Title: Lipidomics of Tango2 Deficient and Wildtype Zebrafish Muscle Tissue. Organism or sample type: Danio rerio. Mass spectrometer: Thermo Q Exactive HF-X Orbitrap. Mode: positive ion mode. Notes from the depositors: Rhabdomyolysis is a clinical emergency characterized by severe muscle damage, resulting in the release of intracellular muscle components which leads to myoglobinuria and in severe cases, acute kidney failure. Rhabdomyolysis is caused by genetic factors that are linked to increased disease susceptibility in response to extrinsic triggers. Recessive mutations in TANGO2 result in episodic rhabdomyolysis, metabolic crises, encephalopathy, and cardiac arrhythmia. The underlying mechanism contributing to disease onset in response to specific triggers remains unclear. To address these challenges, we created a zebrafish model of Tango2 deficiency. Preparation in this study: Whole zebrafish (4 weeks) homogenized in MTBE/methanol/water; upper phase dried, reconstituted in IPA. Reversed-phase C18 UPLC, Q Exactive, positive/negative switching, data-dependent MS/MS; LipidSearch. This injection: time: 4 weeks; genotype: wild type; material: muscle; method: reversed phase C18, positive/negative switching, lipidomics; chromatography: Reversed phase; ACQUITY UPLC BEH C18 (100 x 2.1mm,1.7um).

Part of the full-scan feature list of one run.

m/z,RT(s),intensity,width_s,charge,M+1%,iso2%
834.5640,517,1.9e7,17,-,-,-
716.5223,517,1.4e7,32,-,-,-
750.5427,517,1.3e7,9,1,56,-
842.5276,517,9.8e6,5,-,-,-
870.6011,517,6.5e6,9,1,78,-
1694.0209,517,6.0e6,7,1,93,73
1614.0494,517,5.5e6,9,1,95,-
1648.0370,517,5.0e6,7,1,122,91
354.2789,517,3.3e6,8,-,-,-
815.4633,517,2.9e6,7,-,-,-
385.2736,517,2.2e6,11,-,-,-
816.4965,517,2.0e6,7,-,-,-
1719.0462,517,1.9e6,5,-,-,-
287.1366,517,1.7e6,323,-,-,-
294.1148,517,1.6e6,134,-,-,-
1616.0693,519,3.2e7,8,1,97,50
340.3574,519,2.5e7,8,1,26,-
842.5695,519,1.3e7,11,1,54,13
800.5217,519,1.1e7,12,-,-,-
218.8838,519,7.1e6,26,-,-,-
1723.4677,519,6.0e6,211,-,-,-
1535.0900,519,5.9e6,11,1,66,-
821.5876,519,5.6e6,9,-,-,-
1690.0858,519,5.5e6,7,1,86,63
1638.0449,519,4.6e6,8,1,133,-
1576.4289,519,3.8e6,276,-,-,-
426.3212,519,2.4e6,11,-,-,-
876.5515,520,1.9e7,9,1,60,-
1558.0865,520,1.7e7,8,1,101,-
892.5266,520,5.7e6,8,1,43,-
1797.4865,520,4.8e6,149,-,-,-
1666.0845,520,2.8e6,9,-,-,-
818.5099,521,2.9e7,9,1,48,17
671.5036,521,2.8e7,8,1,49,11
1634.1177,521,2.4e7,7,1,97,54
1661.1405,521,1.1e7,7,-,-,-
1568.1108,521,8.6e6,7,1,96,61
1582.0870,521,8.2e6,7,1,70,-
1658.1181,521,6.3e6,8,1,114,-
1593.0796,521,5.2e6,11,-,-,-
